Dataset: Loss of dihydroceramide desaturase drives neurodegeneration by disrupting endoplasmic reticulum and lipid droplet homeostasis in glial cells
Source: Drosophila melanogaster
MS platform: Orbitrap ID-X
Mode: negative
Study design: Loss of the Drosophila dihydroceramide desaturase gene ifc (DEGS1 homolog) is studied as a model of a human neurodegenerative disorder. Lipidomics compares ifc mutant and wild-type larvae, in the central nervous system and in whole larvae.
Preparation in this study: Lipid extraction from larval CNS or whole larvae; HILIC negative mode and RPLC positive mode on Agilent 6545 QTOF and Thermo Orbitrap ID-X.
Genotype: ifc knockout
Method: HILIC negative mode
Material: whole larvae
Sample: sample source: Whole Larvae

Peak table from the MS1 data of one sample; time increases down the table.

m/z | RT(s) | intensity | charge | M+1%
274.026 | 403 | 8.7e4 | - | -
89.024 | 403 | 1.5e5 | - | -
125.024 | 403 | 1.6e4 | - | -
131.083 | 403 | 1.2e4 | - | -
230.991 | 404 | 3.8e4 | - | -
113.024 | 404 | 3.0e4 | - | -
441.092 | 404 | 2.9e4 | - | -
487.102 | 404 | 1.5e4 | - | -
87.009 | 404 | 2.7e4 | - | -
166.975 | 404 | 1.4e4 | - | -
179.056 | 404 | 1.2e5 | - | -
71.014 | 404 | 1.1e5 | - | -
173.016 | 404 | 4.0e4 | - | -
879.181 | 404 | 2.0e4 | - | -
302.533 | 405 | 1.2e5 | - | -
221.067 | 405 | 7.2e4 | - | -
275.125 | 405 | 6.9e4 | - | -
689.156 | 405 | 5.1e4 | 1 | 33
556.165 | 405 | 3.8e4 | 1 | 40
783.210 | 405 | 3.5e4 | 1 | 50
256.237 | 405 | 2.1e4 | - | -
608.081 | 405 | 2.0e4 | - | -
94.982 | 405 | 1.3e4 | - | -
141.021 | 405 | 6.5e4 | - | -
689.159 | 405 | 4.0e4 | 1 | 41
601.139 | 405 | 1.6e4 | - | -
617.242 | 405 | 1.4e4 | - | -
732.716 | 405 | 1.3e4 | - | -
114.056 | 406 | 1.7e5 | - | -
128.035 | 406 | 1.7e5 | - | -
987.270 | 406 | 2.7e4 | - | -
132.020 | 406 | 2.5e4 | - | -
816.215 | 406 | 1.5e4 | - | -
308.992 | 406 | 1.4e4 | - | -
207.014 | 406 | 1.2e4 | - | -
303.035 | 406 | 4.0e4 | - | -
948.194 | 406 | 1.7e4 | - | -
341.120 | 407 | 1.4e5 | - | -
903.274 | 407 | 1.3e5 | 2 | 69
133.017 | 407 | 1.1e5 | - | -
179.056 | 407 | 1.1e5 | - | -
202.056 | 407 | 6.5e4 | - | -
202.098 | 407 | 4.6e4 | - | -
815.711 | 407 | 4.2e4 | - | -
341.088 | 407 | 3.0e4 | - | -
72.993 | 407 | 2.7e4 | - | -
124.040 | 407 | 2.4e4 | - | -
202.068 | 407 | 1.3e5 | - | -
173.488 | 407 | 1.2e5 | - | -
782.207 | 407 | 1.1e5 | - | -
202.088 | 407 | 1.0e5 | - | -
71.014 | 407 | 9.7e4 | - | -
99.020 | 407 | 9.1e4 | - | -
202.090 | 407 | 7.8e4 | - | -
202.062 | 407 | 6.8e4 | - | -
201.071 | 407 | 5.4e4 | - | -
135.045 | 407 | 4.9e4 | - | -
886.288 | 407 | 4.6e4 | - | -
986.769 | 407 | 3.0e4 | - | -
341.134 | 407 | 2.8e4 | - | -
644.651 | 407 | 2.2e4 | - | -
743.247 | 407 | 1.1e5 | - | -
387.114 | 407 | 9.8e4 | - | -
85.277 | 407 | 5.4e4 | - | -
111.020 | 407 | 3.2e4 | - | -
112.986 | 407 | 3.0e4 | - | -
129.039 | 407 | 2.0e4 | - | -
457.120 | 407 | 1.9e4 | - | -
377.085 | 408 | 1.3e5 | 1 | 15
141.021 | 408 | 6.0e4 | - | -
133.010 | 408 | 4.5e4 | - | -
719.201 | 408 | 3.3e4 | - | -
134.020 | 408 | 2.1e4 | - | -
202.070 | 408 | 1.6e5 | - | -
344.116 | 408 | 8.3e4 | - | -
75.914 | 408 | 6.0e4 | - | -
145.062 | 408 | 4.6e4 | - | -
146.046 | 408 | 3.2e4 | - | -
76.026 | 408 | 2.1e4 | - | -
134.061 | 408 | 1.9e4 | - | -
368.119 | 409 | 1.6e5 | 1 | 16
885.285 | 409 | 1.1e5 | - | -
202.101 | 409 | 8.9e4 | - | -
202.064 | 409 | 8.6e4 | - | -
726.232 | 409 | 7.9e4 | 1 | 38
103.040 | 409 | 6.1e4 | - | -
91.030 | 409 | 5.8e4 | - | -
744.252 | 409 | 4.4e4 | - | -
121.041 | 409 | 4.1e4 | - | -
95.980 | 409 | 3.3e4 | - | -
82.030 | 409 | 3.2e4 | - | -
407.130 | 409 | 2.3e4 | - | -
76.027 | 409 | 2.2e4 | - | -
157.123 | 409 | 1.8e4 | - | -
121.029 | 409 | 1.8e4 | - | -
85.278 | 409 | 5.8e4 | - | -
76.970 | 409 | 5.4e4 | - | -
76.026 | 409 | 3.1e4 | - | -
75.915 | 410 | 1.3e5 | - | -
75.916 | 410 | 7.2e4 | - | -
88.004 | 410 | 1.3e4 | - | -
133.017 | 410 | 6.9e4 | - | -
745.228 | 411 | 1.7e5 | 1 | 52
136.943 | 411 | 4.0e4 | - | -
732.216 | 411 | 2.6e4 | - | -
705.209 | 411 | 2.5e4 | - | -
115.076 | 411 | 1.8e4 | - | -
114.056 | 411 | 1.6e5 | - | -
130.087 | 411 | 1.2e5 | - | -
924.796 | 411 | 9.7e4 | 2 | 99
179.056 | 411 | 9.5e4 | - | -
885.787 | 411 | 8.2e4 | - | -
202.052 | 411 | 7.8e4 | - | -
74.025 | 411 | 7.7e4 | - | -
686.234 | 411 | 7.5e4 | - | -
201.991 | 411 | 6.4e4 | - | -
116.025 | 411 | 4.1e4 | - | -
719.202 | 411 | 2.7e4 | - | -
130.041 | 411 | 2.7e4 | - | -
164.072 | 411 | 2.5e4 | - | -
74.991 | 411 | 1.8e4 | - | -
404.105 | 411 | 1.4e4 | - | -
89.044 | 411 | 1.4e4 | - | -
85.529 | 411 | 1.3e4 | - | -
173.489 | 411 | 1.0e5 | - | -
205.035 | 411 | 2.6e4 | - | -
202.058 | 412 | 1.1e5 | - | -
112.052 | 412 | 9.0e4 | - | -
111.020 | 412 | 2.6e4 | - | -
157.052 | 412 | 2.7e4 | - | -
341.123 | 413 | 1.6e5 | - | -
341.127 | 413 | 6.5e4 | - | -
743.249 | 413 | 6.0e4 | - | -
675.176 | 413 | 9.3e4 | 1 | 27
753.737 | 413 | 6.0e4 | 2 | 60
782.208 | 413 | 3.9e4 | - | -
92.025 | 413 | 3.4e4 | - | -
229.012 | 413 | 2.8e4 | - | -
130.931 | 413 | 1.3e4 | - | -
334.063 | 414 | 4.4e4 | 1 | 22
341.081 | 414 | 2.4e4 | - | -
91.584 | 414 | 1.2e4 | - | -
128.035 | 414 | 1.6e5 | - | -
89.024 | 414 | 1.2e5 | - | -
180.067 | 414 | 6.6e4 | - | -
141.021 | 414 | 6.4e4 | - | -
202.054 | 414 | 3.4e4 | - | -
691.214 | 414 | 1.4e4 | - | -
179.056 | 415 | 1.1e5 | - | -
623.149 | 415 | 2.3e4 | - | -
133.011 | 415 | 1.6e4 | - | -
115.059 | 415 | 1.2e4 | - | -
142.041 | 415 | 1.2e4 | - | -
281.031 | 415 | 3.4e4 | - | -
580.105 | 415 | 1.9e4 | - | -
96.009 | 415 | 1.5e4 | - | -
141.015 | 416 | 2.9e4 | - | -
622.220 | 416 | 2.0e4 | - | -
89.024 | 416 | 1.0e5 | - | -
116.072 | 416 | 5.4e4 | - | -
237.989 | 416 | 2.6e4 | - | -
71.014 | 416 | 2.0e4 | - | -
221.067 | 416 | 1.7e4 | - | -
899.239 | 416 | 1.4e4 | - | -
363.090 | 417 | 4.9e4 | - | -
256.237 | 417 | 2.4e4 | - | -
118.041 | 417 | 1.2e4 | - | -
115.004 | 417 | 1.6e5 | - | -
134.018 | 417 | 1.1e5 | - | -
322.045 | 417 | 3.7e4 | - | -
203.067 | 417 | 1.6e4 | - | -
91.022 | 417 | 1.4e5 | - | -
89.024 | 417 | 1.1e5 | - | -
141.021 | 417 | 6.7e4 | - | -
83.025 | 417 | 6.7e4 | - | -
119.025 | 417 | 4.7e4 | - | -
123.902 | 417 | 4.3e4 | - | -
159.031 | 417 | 2.4e4 | - | -
125.899 | 417 | 1.7e4 | - | -
75.009 | 417 | 1.5e4 | - | -
71.014 | 418 | 2.2e4 | - | -
178.072 | 418 | 1.5e4 | - | -
976.352 | 418 | 1.3e4 | - | -
145.062 | 418 | 1.2e4 | - | -
128.035 | 418 | 1.8e5 | - | -
280.104 | 418 | 7.8e4 | 1 | 14
99.020 | 418 | 7.5e4 | - | -
91.030 | 418 | 5.6e4 | - | -
76.970 | 418 | 4.4e4 | - | -
74.025 | 419 | 7.2e4 | - | -
202.072 | 419 | 3.4e4 | - | -
107.025 | 419 | 2.0e4 | - | -
91.022 | 420 | 1.3e5 | - | -
90.010 | 420 | 5.0e4 | - | -
95.025 | 420 | 2.0e4 | - | -
781.205 | 420 | 2.4e4 | 1 | 21
98.025 | 422 | 4.4e4 | - | -
258.039 | 422 | 1.8e4 | - | -
71.014 | 422 | 1.4e4 | - | -
116.035 | 422 | 2.5e4 | - | -
341.125 | 422 | 1.5e4 | - | -
91.030 | 423 | 5.4e4 | - | -
103.040 | 423 | 3.8e4 | - | -
768.139 | 423 | 3.0e4 | 1 | 34
202.070 | 423 | 2.0e4 | - | -
78.959 | 424 | 1.2e5 | - | -
130.041 | 424 | 1.9e4 | - | -
134.047 | 424 | 4.2e4 | 1 | 7
189.052 | 424 | 1.8e4 | - | -
421.075 | 425 | 5.0e4 | 1 | 15
83.025 | 425 | 4.9e4 | - | -
686.053 | 425 | 1.3e4 | - | -
99.020 | 425 | 6.3e4 | - | -
141.021 | 426 | 6.0e4 | - | -
103.040 | 426 | 3.6e4 | - | -
145.062 | 426 | 2.5e4 | - | -
684.231 | 426 | 1.6e4 | 1 | 21
601.139 | 426 | 1.1e5 | 1 | 19
130.087 | 426 | 9.5e4 | - | -
99.020 | 426 | 7.6e4 | - | -
346.055 | 426 | 3.8e4 | 1 | 12
519.053 | 426 | 2.9e4 | 1 | 15
157.052 | 426 | 2.2e4 | - | -
174.957 | 426 | 1.4e4 | - | -
97.041 | 427 | 5.5e4 | - | -
482.129 | 427 | 1.8e4 | - | -
159.031 | 427 | 1.7e4 | - | -
261.038 | 427 | 1.6e4 | - | -
138.031 | 427 | 1.4e4 | - | -
99.020 | 427 | 6.5e4 | - | -
119.025 | 427 | 4.3e4 | 1 | 10
135.045 | 427 | 4.1e4 | - | -
118.051 | 429 | 2.8e4 | - | -
768.142 | 429 | 1.8e4 | - | -
602.145 | 429 | 1.4e4 | - | -
130.087 | 429 | 9.1e4 | - | -
157.052 | 429 | 2.0e4 | - | -
763.192 | 430 | 1.3e4 | - | -
103.040 | 431 | 3.4e4 | - | -
116.072 | 431 | 3.9e4 | - | -
98.025 | 431 | 3.7e4 | - | -
74.025 | 432 | 5.3e4 | - | -
116.929 | 432 | 1.8e4 | - | -
166.054 | 433 | 2.7e4 | - | -
121.041 | 433 | 2.5e4 | - | -
130.087 | 433 | 8.5e4 | - | -
90.010 | 433 | 4.8e4 | - | -
113.036 | 434 | 2.3e4 | - | -
129.019 | 434 | 4.4e4 | - | -
95.980 | 435 | 1.8e4 | - | -
93.001 | 435 | 2.9e4 | - | -
96.970 | 436 | 1.3e5 | - | -
119.025 | 436 | 4.5e4 | - | -
199.001 | 436 | 2.8e4 | - | -
763.190 | 436 | 2.2e4 | 1 | 34
519.053 | 436 | 5.3e4 | 1 | 14
445.053 | 436 | 4.9e4 | 1 | 11
549.063 | 436 | 3.2e4 | 1 | 17
116.929 | 436 | 2.0e4 | - | -
130.041 | 436 | 1.8e4 | - | -
101.024 | 437 | 3.8e4 | 1 | 5
96.970 | 439 | 1.2e5 | - | -
111.009 | 440 | 3.8e4 | 1 | 7
519.054 | 440 | 2.9e4 | 1 | 17
78.959 | 440 | 2.6e4 | - | -
116.025 | 440 | 2.3e4 | - | -
117.020 | 440 | 2.2e4 | - | -
274.141 | 440 | 1.5e4 | - | -
129.019 | 440 | 1.3e5 | 1 | 5
99.020 | 440 | 7.3e4 | - | -
119.025 | 440 | 3.9e4 | - | -
116.072 | 440 | 3.8e4 | - | -
85.030 | 440 | 3.6e4 | - | -
763.194 | 440 | 3.0e4 | - | -
179.056 | 441 | 6.6e4 | 1 | 7
135.045 | 441 | 3.7e4 | - | -
123.902 | 441 | 2.3e4 | - | -
526.119 | 441 | 1.7e4 | 1 | 27
383.119 | 441 | 1.6e4 | 1 | 18
260.125 | 441 | 1.1e5 | 1 | 11
319.043 | 441 | 1.7e4 | - | -
130.041 | 442 | 1.6e4 | - | -
141.021 | 442 | 5.6e4 | - | -
221.060 | 442 | 3.1e4 | 1 | 8
119.025 | 443 | 3.9e4 | - | -
101.024 | 443 | 3.7e4 | - | -
565.047 | 444 | 4.3e4 | 1 | 18
103.040 | 444 | 3.6e4 | - | -
147.030 | 444 | 8.5e4 | - | -
117.019 | 444 | 4.0e4 | - | -
113.036 | 444 | 2.5e4 | - | -
92.025 | 444 | 2.3e4 | - | -
157.052 | 444 | 2.1e4 | 1 | 10
145.062 | 444 | 2.1e4 | - | -
146.046 | 444 | 1.8e4 | - | -
425.130 | 444 | 1.6e4 | 1 | 18
171.006 | 444 | 1.3e4 | - | -
770.258 | 444 | 1.3e4 | 1 | 48
135.045 | 445 | 3.5e4 | - | -
101.024 | 445 | 3.4e4 | - | -
770.260 | 445 | 1.3e4 | - | -
178.051 | 446 | 1.2e5 | - | -
97.041 | 447 | 4.1e4 | - | -
119.025 | 447 | 3.9e4 | - | -
98.025 | 447 | 3.0e4 | - | -
98.025 | 448 | 4.2e4 | - | -
130.041 | 448 | 1.4e4 | - | -
134.047 | 449 | 4.0e4 | - | -
96.970 | 449 | 4.6e4 | - | -
166.054 | 449 | 2.5e4 | - | -
217.119 | 450 | 9.5e4 | 1 | 9
134.047 | 450 | 4.3e4 | - | -
235.076 | 450 | 1.3e4 | - | -
271.105 | 451 | 2.5e4 | 1 | 11
93.001 | 451 | 2.7e4 | - | -
119.025 | 452 | 3.8e4 | - | -
96.970 | 454 | 1.4e5 | - | -
119.025 | 454 | 3.6e4 | - | -
130.041 | 454 | 1.4e4 | 1 | 12
123.902 | 455 | 3.1e4 | - | -
78.959 | 456 | 4.1e4 | - | -
135.045 | 456 | 3.3e4 | - | -
93.001 | 457 | 2.7e4 | - | -
74.025 | 457 | 5.9e4 | - | -
955.834 | 458 | 3.3e4 | - | -
956.200 | 458 | 1.4e4 | - | -
91.022 | 458 | 1.5e5 | - | -
199.002 | 458 | 1.3e5 | - | -
356.989 | 458 | 9.3e4 | - | -
203.020 | 458 | 7.4e4 | - | -
116.025 | 458 | 3.2e4 | - | -
101.024 | 458 | 2.6e4 | - | -
100.986 | 458 | 2.4e4 | - | -
168.991 | 458 | 2.2e4 | - | -
230.126 | 458 | 1.5e4 | - | -
113.024 | 458 | 1.3e4 | - | -
779.082 | 459 | 6.8e4 | - | -
284.268 | 459 | 2.9e4 | - | -
107.025 | 459 | 2.8e4 | - | -
541.036 | 459 | 2.0e4 | - | -
138.980 | 459 | 1.8e4 | - | -
114.020 | 459 | 1.7e4 | - | -
241.012 | 459 | 1.4e4 | - | -
202.069 | 459 | 9.5e4 | - | -
763.192 | 459 | 5.8e4 | - | -
201.070 | 459 | 3.9e4 | - | -
148.040 | 459 | 3.8e4 | - | -
955.739 | 459 | 2.5e4 | - | -
158.036 | 459 | 2.0e4 | - | -
181.052 | 459 | 1.7e4 | - | -
281.004 | 459 | 1.3e4 | - | -
100.040 | 459 | 1.3e4 | - | -
144.057 | 459 | 1.2e4 | - | -
202.088 | 459 | 9.1e4 | - | -
780.093 | 459 | 6.7e4 | - | -
173.488 | 459 | 6.4e4 | - | -
955.927 | 459 | 5.1e4 | - | -
421.075 | 459 | 2.9e4 | - | -
157.052 | 459 | 2.5e4 | - | -
956.109 | 459 | 2.4e4 | - | -
125.899 | 459 | 2.3e4 | - | -
179.054 | 459 | 2.0e4 | - | -
925.246 | 459 | 1.8e4 | - | -
202.502 | 459 | 1.5e4 | - | -
144.020 | 459 | 1.3e4 | - | -
202.062 | 460 | 1.0e5 | - | -
202.066 | 460 | 9.9e4 | - | -
781.104 | 460 | 9.2e4 | - | -
202.057 | 460 | 8.7e4 | - | -
202.064 | 460 | 7.5e4 | - | -
119.025 | 460 | 5.9e4 | - | -
103.040 | 460 | 5.2e4 | - | -
98.025 | 460 | 5.1e4 | - | -
173.009 | 460 | 4.1e4 | - | -
317.146 | 460 | 4.0e4 | - | -
113.036 | 460 | 4.0e4 | - | -
121.041 | 460 | 3.9e4 | - | -
666.219 | 460 | 3.8e4 | - | -
281.249 | 460 | 3.7e4 | - | -
542.045 | 460 | 2.8e4 | - | -
116.035 | 460 | 2.5e4 | - | -
108.020 | 460 | 2.4e4 | - | -
159.031 | 460 | 2.1e4 | - | -
106.041 | 460 | 2.0e4 | - | -
172.063 | 460 | 1.9e4 | - | -
129.039 | 460 | 1.8e4 | - | -
134.061 | 460 | 1.7e4 | - | -
125.900 | 460 | 1.7e4 | - | -
202.499 | 460 | 1.6e4 | - | -
279.233 | 460 | 1.5e4 | - | -
237.125 | 460 | 1.4e4 | - | -
148.044 | 460 | 1.2e4 | - | -
130.087 | 460 | 1.1e5 | - | -
141.021 | 460 | 7.9e4 | - | -
112.052 | 460 | 7.5e4 | - | -
74.025 | 460 | 6.9e4 | - | -
425.081 | 460 | 4.9e4 | - | -
88.988 | 460 | 4.5e4 | - | -
123.902 | 460 | 4.4e4 | - | -
143.108 | 460 | 3.3e4 | - | -
